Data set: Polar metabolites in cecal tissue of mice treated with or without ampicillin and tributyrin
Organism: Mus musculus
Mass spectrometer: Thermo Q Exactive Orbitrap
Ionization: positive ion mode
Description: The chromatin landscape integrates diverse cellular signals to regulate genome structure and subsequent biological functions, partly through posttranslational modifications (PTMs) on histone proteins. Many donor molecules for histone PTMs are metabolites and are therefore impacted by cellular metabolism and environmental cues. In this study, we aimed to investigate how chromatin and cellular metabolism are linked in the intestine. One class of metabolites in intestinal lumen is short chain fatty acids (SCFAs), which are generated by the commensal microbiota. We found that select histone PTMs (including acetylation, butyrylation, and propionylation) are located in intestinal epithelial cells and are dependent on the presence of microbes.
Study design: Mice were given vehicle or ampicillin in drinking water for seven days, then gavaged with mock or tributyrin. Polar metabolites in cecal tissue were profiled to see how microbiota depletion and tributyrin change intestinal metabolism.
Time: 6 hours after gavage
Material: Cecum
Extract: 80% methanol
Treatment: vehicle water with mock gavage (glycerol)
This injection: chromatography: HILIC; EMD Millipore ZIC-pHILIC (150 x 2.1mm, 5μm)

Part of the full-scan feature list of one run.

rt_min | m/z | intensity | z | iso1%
16.40 | 179.982 | 2.1e5 | - | -
16.40 | 319.161 | 1.5e5 | - | -
16.40 | 240.142 | 1.2e5 | - | -
16.40 | 186.124 | 6.6e4 | - | -
16.41 | 484.277 | 2.8e5 | 1 | 26
16.43 | 59.060 | 6.9e5 | - | -
16.43 | 234.077 | 5.7e5 | - | -
16.43 | 146.165 | 8.4e4 | - | -
16.43 | 346.047 | 7.0e4 | - | -
16.43 | 277.095 | 7.0e4 | - | -
16.43 | 205.035 | 6.4e4 | - | -
16.43 | 326.182 | 6.4e4 | - | -
16.47 | 100.076 | 6.0e5 | - | -
16.47 | 304.161 | 1.9e5 | - | -
16.47 | 290.146 | 1.8e5 | - | -
16.47 | 279.155 | 8.5e4 | - | -
16.47 | 185.990 | 7.6e4 | - | -
16.47 | 315.158 | 6.8e4 | - | -
16.50 | 161.128 | 4.7e5 | 1 | 6
16.50 | 73.007 | 1.5e5 | - | -
16.50 | 143.118 | 7.6e4 | - | -
16.50 | 126.091 | 7.0e4 | - | -
16.51 | 641.129 | 9.5e4 | 1 | 25
16.56 | 292.114 | 1.2e5 | - | -
16.56 | 367.113 | 1.2e5 | 1 | 22
16.56 | 302.087 | 9.0e4 | - | -
16.57 | 639.125 | 7.0e4 | 1 | 21
16.57 | 535.147 | 6.4e4 | 1 | 13
16.60 | 236.076 | 2.2e5 | - | -
16.60 | 296.098 | 1.5e5 | - | -
16.60 | 335.073 | 1.3e5 | - | -
16.60 | 250.092 | 1.1e5 | - | -
16.60 | 363.176 | 1.0e5 | - | -
16.63 | 104.107 | 4.7e5 | 1 | 4
16.63 | 204.087 | 2.6e5 | - | -
16.63 | 97.028 | 1.9e5 | - | -
16.63 | 213.016 | 8.2e4 | - | -
16.63 | 213.639 | 6.7e4 | - | -
16.66 | 324.059 | 6.8e5 | 1 | 10
16.66 | 412.084 | 7.4e4 | - | -
16.66 | 349.074 | 6.8e4 | - | -
16.67 | 459.903 | 8.8e4 | 1 | 8
16.69 | 98.984 | 1.4e5 | - | -
16.73 | 416.860 | 9.8e4 | - | -
16.73 | 367.134 | 6.3e4 | - | -
16.76 | 303.155 | 5.2e5 | - | -
16.76 | 144.982 | 4.6e5 | - | -
16.76 | 146.980 | 2.2e5 | - | -
16.76 | 152.071 | 1.6e5 | - | -
16.76 | 192.050 | 1.5e5 | - | -
16.76 | 126.055 | 8.5e4 | - | -
16.76 | 336.894 | 7.4e4 | - | -
16.76 | 243.026 | 6.5e4 | - | -
16.76 | 317.109 | 6.3e4 | - | -
16.76 | 447.068 | 3.9e5 | 1 | 12
16.76 | 454.816 | 6.3e4 | - | -
16.80 | 482.171 | 7.6e4 | 1 | 23
16.82 | 276.196 | 5.1e5 | 1 | 20
16.85 | 100.039 | 8.9e4 | - | -
16.85 | 243.158 | 7.9e4 | - | -
16.86 | 438.843 | 8.9e4 | - | -
16.89 | 205.118 | 6.1e5 | 1 | 12
16.89 | 205.155 | 1.2e5 | - | -
16.89 | 264.071 | 1.1e5 | - | -
16.89 | 278.087 | 1.0e5 | - | -
16.89 | 205.082 | 9.5e4 | - | -
16.92 | 333.165 | 9.6e4 | - | -
16.92 | 562.155 | 1.5e5 | 1 | 22
16.96 | 478.156 | 8.6e4 | - | -
16.98 | 130.086 | 2.2e5 | - | -
16.99 | 631.150 | 7.6e4 | 1 | 27
17.01 | 241.155 | 1.1e5 | - | -
17.01 | 202.647 | 9.9e4 | - | -
17.05 | 275.076 | 9.7e4 | - | -
17.05 | 273.037 | 6.8e4 | - | -
17.05 | 708.359 | 7.3e4 | - | -
17.08 | 298.187 | 9.3e4 | - | -
17.08 | 360.176 | 7.9e4 | - | -
17.08 | 266.087 | 6.8e4 | - | -
17.18 | 191.066 | 1.9e5 | - | -
17.18 | 508.003 | 2.6e5 | 1 | 12
17.18 | 484.117 | 7.0e4 | 1 | 18
17.24 | 291.130 | 3.0e5 | - | -
17.24 | 304.161 | 9.0e4 | - | -
17.25 | 589.045 | 2.1e5 | 1 | 17
17.25 | 605.018 | 1.1e5 | 1 | 19
17.27 | 405.009 | 1.9e5 | - | -
17.27 | 422.036 | 1.7e5 | - | -
17.27 | 289.114 | 1.2e5 | - | -
17.28 | 584.089 | 4.5e5 | 1 | 18
17.28 | 655.276 | 1.5e5 | 1 | 42
17.28 | 567.063 | 6.4e4 | 1 | 15
17.30 | 439.156 | 3.7e5 | 1 | 20
17.30 | 73.007 | 1.6e5 | - | -
17.30 | 290.146 | 1.0e5 | - | -
17.31 | 768.067 | 6.7e4 | 1 | 27
17.34 | 262.139 | 6.6e4 | - | -
17.37 | 152.057 | 3.5e5 | 1 | 6
17.37 | 386.047 | 1.9e5 | 1 | 14
17.37 | 402.021 | 1.4e5 | - | -
17.37 | 244.082 | 1.2e5 | - | -
17.37 | 244.191 | 1.2e5 | - | -
17.37 | 366.096 | 9.9e4 | - | -
17.37 | 392.166 | 6.8e4 | - | -
17.37 | 727.123 | 4.2e5 | 1 | 24
17.37 | 709.792 | 1.4e5 | - | -
17.37 | 749.105 | 1.2e5 | 1 | 24
17.37 | 575.153 | 8.3e4 | 1 | 18
17.37 | 827.922 | 7.3e4 | 2 | 91
17.40 | 100.076 | 5.2e5 | - | -
17.40 | 188.116 | 3.3e5 | 2 | 19
17.40 | 375.224 | 9.4e4 | - | -
17.40 | 338.341 | 9.2e4 | - | -
17.41 | 710.364 | 7.9e4 | - | -
17.43 | 228.050 | 1.1e5 | - | -
17.44 | 709.935 | 2.0e5 | - | -
17.44 | 710.221 | 1.4e5 | - | -
17.44 | 559.158 | 9.2e4 | - | -
17.44 | 828.256 | 8.8e4 | - | -
17.44 | 621.319 | 7.4e4 | - | -
17.47 | 188.139 | 3.4e5 | 1 | 8
17.47 | 73.007 | 1.5e5 | - | -
17.47 | 328.594 | 1.2e5 | - | -
17.47 | 372.545 | 8.4e4 | 2 | 26
17.47 | 640.208 | 1.6e5 | 1 | 29
17.50 | 654.186 | 5.3e5 | 1 | 28
17.50 | 710.078 | 2.0e5 | - | -
17.50 | 621.444 | 6.9e4 | - | -
17.53 | 319.113 | 1.1e5 | - | -
17.53 | 427.095 | 9.2e4 | - | -
17.53 | 316.033 | 7.2e4 | - | -
17.54 | 744.083 | 4.9e5 | 1 | 24
17.54 | 828.089 | 1.0e5 | - | -
17.56 | 104.107 | 4.4e5 | - | -
17.56 | 177.051 | 7.4e4 | - | -
17.63 | 123.594 | 3.6e5 | - | -
17.63 | 283.019 | 6.7e4 | - | -
17.63 | 278.063 | 6.6e4 | - | -
17.66 | 319.150 | 4.0e5 | 1 | 14
17.66 | 261.037 | 1.2e5 | - | -
17.66 | 243.074 | 9.3e4 | - | -
17.66 | 247.178 | 7.9e4 | - | -
17.66 | 163.061 | 7.2e4 | - | -
17.76 | 100.076 | 5.6e5 | - | -
17.76 | 189.135 | 3.6e5 | - | -
17.76 | 73.007 | 1.8e5 | - | -
17.76 | 309.165 | 1.3e5 | 1 | 13
17.76 | 180.088 | 6.7e4 | - | -
17.76 | 204.098 | 6.4e4 | - | -
17.76 | 440.140 | 6.8e4 | 1 | 18
17.82 | 228.196 | 1.0e5 | - | -
17.89 | 135.101 | 3.1e5 | - | -
17.89 | 142.948 | 1.9e5 | - | -
17.89 | 114.077 | 1.6e5 | - | -
17.89 | 349.160 | 1.4e5 | 1 | 17
17.89 | 263.087 | 1.1e5 | - | -
17.89 | 376.171 | 9.1e4 | 1 | 17
17.92 | 100.076 | 5.3e5 | - | -
17.92 | 291.082 | 1.4e5 | - | -
17.92 | 329.038 | 1.1e5 | - | -
17.92 | 242.066 | 9.7e4 | - | -
17.93 | 537.099 | 4.0e5 | 2 | 41
17.96 | 645.131 | 6.5e4 | 1 | 24
18.02 | 151.035 | 2.8e5 | - | -
18.02 | 130.050 | 1.9e5 | - | -
18.02 | 61.053 | 1.1e5 | - | -
18.02 | 167.013 | 1.0e5 | - | -
18.02 | 173.128 | 1.0e5 | - | -
18.02 | 98.096 | 6.5e4 | - | -
18.05 | 234.077 | 3.4e5 | 1 | 8
18.05 | 79.021 | 2.7e5 | - | -
18.05 | 86.096 | 2.2e5 | - | -
18.05 | 158.922 | 2.0e5 | - | -
18.05 | 260.148 | 1.8e5 | - | -
18.05 | 340.081 | 8.5e4 | - | -
18.08 | 372.216 | 1.1e5 | 1 | 21
18.09 | 667.083 | 6.8e4 | 1 | 22
18.11 | 175.144 | 2.2e5 | - | -
18.15 | 72.081 | 2.3e5 | - | -
18.15 | 295.999 | 1.3e5 | - | -
18.15 | 61.059 | 9.3e4 | - | -
18.15 | 657.122 | 9.6e4 | 1 | 27
18.15 | 695.079 | 7.4e4 | 1 | 22
18.18 | 144.102 | 6.6e5 | 1 | 8
18.18 | 271.143 | 1.6e5 | - | -
18.18 | 147.113 | 1.3e5 | - | -
18.18 | 266.123 | 7.3e4 | - | -
18.18 | 188.139 | 7.0e4 | - | -
18.18 | 162.125 | 6.5e4 | - | -
18.18 | 673.097 | 3.1e5 | 1 | 24
18.18 | 471.218 | 2.2e5 | 1 | 19
18.18 | 546.299 | 1.5e5 | - | -
18.18 | 697.062 | 1.5e5 | 1 | 24
18.18 | 444.032 | 1.0e5 | 1 | 14
18.21 | 273.653 | 2.6e5 | 2 | 18
18.21 | 130.050 | 1.7e5 | - | -
18.21 | 174.896 | 1.5e5 | - | -
18.21 | 346.047 | 1.1e5 | - | -
18.21 | 232.165 | 8.2e4 | - | -
18.21 | 711.052 | 2.1e5 | 1 | 26
18.21 | 787.045 | 7.3e4 | 1 | 27
18.28 | 689.070 | 7.6e5 | 1 | 27
18.28 | 727.026 | 7.0e5 | 1 | 27
18.28 | 657.149 | 4.6e5 | 1 | 25
18.28 | 509.174 | 9.1e4 | 1 | 23
18.28 | 749.008 | 7.1e4 | 1 | 50
18.30 | 308.081 | 4.0e5 | 2 | 33
18.30 | 209.069 | 2.8e5 | 1 | 11
18.30 | 277.095 | 2.2e5 | - | -
18.30 | 73.008 | 1.6e5 | - | -
18.30 | 222.029 | 1.4e5 | - | -
18.30 | 199.084 | 1.3e5 | - | -
18.30 | 212.852 | 1.1e5 | - | -
18.31 | 484.117 | 4.7e5 | 1 | 18
18.31 | 764.982 | 2.5e5 | 1 | 32
18.34 | 695.104 | 6.4e4 | 1 | 23
18.37 | 802.938 | 2.0e5 | 1 | 38
18.39 | 232.040 | 2.3e5 | - | -
18.39 | 278.572 | 2.1e5 | 2 | 25
18.40 | 556.138 | 6.3e5 | 1 | 22
18.43 | 594.094 | 7.6e4 | 1 | 21
18.52 | 174.886 | 2.3e5 | - | -
18.52 | 212.842 | 1.8e5 | - | -
18.52 | 120.102 | 1.1e5 | - | -
18.60 | 676.656 | 6.4e4 | - | -
18.62 | 133.097 | 7.8e5 | 1 | 7
18.62 | 116.070 | 6.1e5 | 1 | 6
18.62 | 276.832 | 5.0e5 | - | -
18.62 | 115.086 | 1.8e5 | - | -
18.62 | 146.165 | 1.6e5 | - | -
18.62 | 152.022 | 8.1e4 | - | -
18.62 | 316.803 | 7.7e4 | - | -
18.62 | 210.089 | 7.2e4 | - | -
18.62 | 360.793 | 6.4e4 | - | -
18.63 | 576.700 | 8.9e4 | 1 | 7
18.63 | 476.744 | 8.8e4 | 1 | 6
18.63 | 514.700 | 6.7e4 | - | -
18.65 | 232.842 | 6.9e5 | - | -
18.65 | 138.919 | 4.9e5 | - | -
18.65 | 314.787 | 2.5e5 | - | -
18.65 | 260.837 | 1.9e5 | - | -
18.65 | 376.788 | 1.9e5 | - | -
18.65 | 243.981 | 1.8e5 | - | -
18.65 | 278.830 | 1.6e5 | - | -
18.65 | 180.871 | 1.6e5 | - | -
18.65 | 334.012 | 1.1e5 | - | -
18.65 | 98.926 | 1.1e5 | - | -
18.65 | 338.832 | 1.0e5 | - | -
18.65 | 156.042 | 1.0e5 | - | -
18.65 | 332.162 | 9.7e4 | - | -
18.65 | 316.785 | 9.1e4 | - | -
18.65 | 378.786 | 7.4e4 | - | -
18.65 | 140.918 | 7.4e4 | - | -
18.65 | 198.923 | 7.1e4 | - | -
18.69 | 104.107 | 3.9e5 | - | -
18.69 | 234.840 | 2.1e5 | - | -
18.69 | 73.008 | 1.7e5 | - | -
18.69 | 262.852 | 8.8e4 | - | -
18.72 | 79.990 | 3.8e5 | - | -
18.72 | 206.886 | 7.5e4 | - | -
18.78 | 73.007 | 1.8e5 | - | -
18.78 | 298.813 | 1.7e5 | - | -
18.78 | 246.878 | 1.4e5 | - | -
18.78 | 115.069 | 1.3e5 | - | -
18.78 | 300.829 | 8.6e4 | - | -
18.78 | 360.814 | 7.8e4 | - | -
18.78 | 300.811 | 6.4e4 | - | -
18.82 | 216.868 | 5.6e5 | - | -
18.82 | 244.863 | 2.1e5 | - | -
18.82 | 260.858 | 1.9e5 | - | -
18.82 | 218.866 | 1.1e5 | - | -
18.85 | 282.839 | 2.2e5 | - | -
18.85 | 284.855 | 1.5e5 | - | -
18.85 | 190.912 | 1.4e5 | - | -
18.88 | 80.954 | 4.7e5 | - | -
18.88 | 106.950 | 4.2e5 | - | -
18.88 | 228.889 | 3.1e5 | - | -
18.88 | 230.904 | 2.3e5 | - | -
18.88 | 122.945 | 2.0e5 | - | -
18.88 | 202.892 | 1.3e5 | - | -
18.88 | 244.884 | 1.1e5 | - | -
18.88 | 344.840 | 7.3e4 | - | -
18.88 | 258.899 | 7.0e4 | - | -
18.88 | 312.850 | 6.8e4 | - | -
18.91 | 266.865 | 3.3e5 | - | -
18.91 | 268.881 | 2.1e5 | - | -
18.91 | 73.008 | 1.9e5 | - | -
18.91 | 296.876 | 1.2e5 | - | -
18.91 | 328.866 | 9.2e4 | - | -
18.94 | 174.938 | 9.4e4 | - | -
18.94 | 334.853 | 8.9e4 | - | -
18.94 | 350.848 | 6.3e4 | - | -
18.98 | 250.892 | 7.0e5 | - | -
18.98 | 214.930 | 5.5e5 | - | -
18.98 | 252.907 | 5.1e5 | - | -
18.98 | 212.915 | 5.0e5 | - | -
18.98 | 280.902 | 2.7e5 | - | -
18.98 | 312.892 | 2.2e5 | - | -
18.98 | 334.874 | 1.8e5 | - | -
18.98 | 228.910 | 1.7e5 | - | -
18.98 | 318.879 | 1.6e5 | - | -
18.98 | 242.925 | 1.5e5 | - | -
18.98 | 158.165 | 1.4e5 | - | -
18.98 | 268.902 | 1.3e5 | - | -
18.98 | 320.895 | 9.8e4 | - | -
19.01 | 290.884 | 1.3e5 | - | -
19.01 | 228.006 | 8.9e4 | - | -
19.01 | 348.889 | 7.4e4 | - | -
19.01 | 440.838 | 6.4e4 | - | -
19.05 | 502.838 | 6.5e4 | 1 | 6
19.07 | 132.003 | 3.0e5 | - | -
19.07 | 130.969 | 2.8e5 | - | -
19.07 | 157.083 | 6.6e4 | - | -
19.10 | 296.918 | 7.3e5 | - | -
19.10 | 226.951 | 6.7e5 | 1 | 4
19.10 | 318.900 | 5.8e5 | - | -
19.10 | 106.971 | 5.7e5 | - | -
19.10 | 340.882 | 1.2e5 | - | -
19.10 | 104.008 | 9.2e4 | - | -
19.10 | 342.898 | 8.0e4 | - | -
19.11 | 486.864 | 1.7e5 | 1 | 6
19.11 | 446.846 | 1.6e5 | 1 | 6
19.11 | 570.847 | 1.3e5 | 1 | 7
19.11 | 438.880 | 9.0e4 | 1 | 8
19.11 | 548.865 | 9.0e4 | 1 | 7
19.11 | 468.890 | 8.7e4 | 1 | 8
19.11 | 476.857 | 8.3e4 | 1 | 5
19.11 | 506.867 | 7.0e4 | 1 | 8
19.11 | 440.896 | 6.8e4 | 1 | 7
19.14 | 302.905 | 5.2e5 | - | -
19.14 | 100.075 | 5.1e5 | - | -
19.14 | 274.910 | 4.6e5 | - | -
19.14 | 252.928 | 3.8e5 | - | -
19.14 | 212.936 | 3.3e5 | - | -
19.14 | 304.921 | 2.6e5 | - | -
19.14 | 332.915 | 2.4e5 | - | -
19.14 | 380.900 | 2.0e5 | - | -
19.14 | 65.019 | 1.5e5 | - | -
19.14 | 348.910 | 1.3e5 | - | -
19.14 | 370.892 | 1.1e5 | - | -
19.14 | 212.033 | 1.1e5 | - | -
19.14 | 402.882 | 1.1e5 | - | -
19.14 | 208.938 | 8.3e4 | - | -
19.14 | 364.905 | 7.9e4 | - | -
19.14 | 400.903 | 7.4e4 | - | -
19.14 | 464.883 | 1.0e5 | 1 | 7
19.14 | 508.846 | 9.5e4 | 1 | 7
19.14 | 448.862 | 8.7e4 | - | -
19.14 | 632.847 | 8.0e4 | 1 | 10
19.14 | 592.828 | 6.7e4 | - | -
19.14 | 470.870 | 6.6e4 | 1 | 7
19.14 | 448.887 | 6.4e4 | 1 | 5
19.17 | 280.923 | 1.7e5 | - | -
19.17 | 274.936 | 7.6e4 | - | -
19.17 | 169.980 | 7.3e4 | - | -
19.17 | 654.829 | 7.8e4 | 1 | 12
19.20 | 234.077 | 7.3e5 | 1 | 8
19.20 | 84.081 | 6.7e5 | - | -
19.20 | 191.077 | 3.1e5 | - | -
19.20 | 169.095 | 2.5e5 | - | -
19.20 | 101.107 | 1.1e5 | - | -
19.20 | 302.064 | 9.5e4 | - | -
19.20 | 258.941 | 7.9e4 | - | -
19.20 | 231.069 | 6.8e4 | - | -
19.23 | 155.127 | 3.9e5 | - | -
19.23 | 105.042 | 3.3e5 | - | -
19.23 | 129.102 | 1.1e5 | - | -
19.23 | 137.103 | 9.1e4 | - | -
19.23 | 259.064 | 6.6e4 | - | -
19.23 | 147.998 | 6.4e4 | - | -
19.26 | 148.110 | 6.3e4 | - | -
19.30 | 73.008 | 2.4e5 | - | -
19.30 | 191.102 | 1.6e5 | - | -
19.33 | 189.134 | 2.9e5 | - | -
19.33 | 139.098 | 1.7e5 | - | -
19.33 | 261.121 | 6.3e4 | - | -
19.39 | 100.075 | 5.9e5 | - | -
19.39 | 70.065 | 1.4e5 | - | -
19.46 | 144.982 | 2.7e5 | - | -
19.46 | 73.008 | 2.1e5 | - | -
19.59 | 176.116 | 5.4e5 | - | -
19.59 | 184.124 | 1.9e5 | - | -
19.62 | 70.065 | 2.0e5 | - | -
19.62 | 128.070 | 1.5e5 | - | -
19.62 | 219.083 | 1.2e5 | - | -
19.65 | 386.206 | 2.6e5 | 1 | 14
19.65 | 197.101 | 2.0e5 | - | -
19.65 | 177.123 | 1.4e5 | - | -
19.65 | 184.073 | 1.4e5 | - | -
19.65 | 130.097 | 1.0e5 | - | -
19.65 | 158.092 | 8.3e4 | - | -
19.65 | 338.341 | 6.4e4 | - | -
19.68 | 219.109 | 2.0e5 | - | -
19.68 | 90.976 | 2.0e5 | - | -
19.68 | 252.163 | 1.4e5 | 2 | 29
19.68 | 218.186 | 1.2e5 | - | -
19.68 | 308.091 | 1.1e5 | - | -
19.68 | 349.230 | 9.6e4 | - | -
19.68 | 184.920 | 8.6e4 | - | -
19.72 | 213.075 | 8.9e4 | - | -
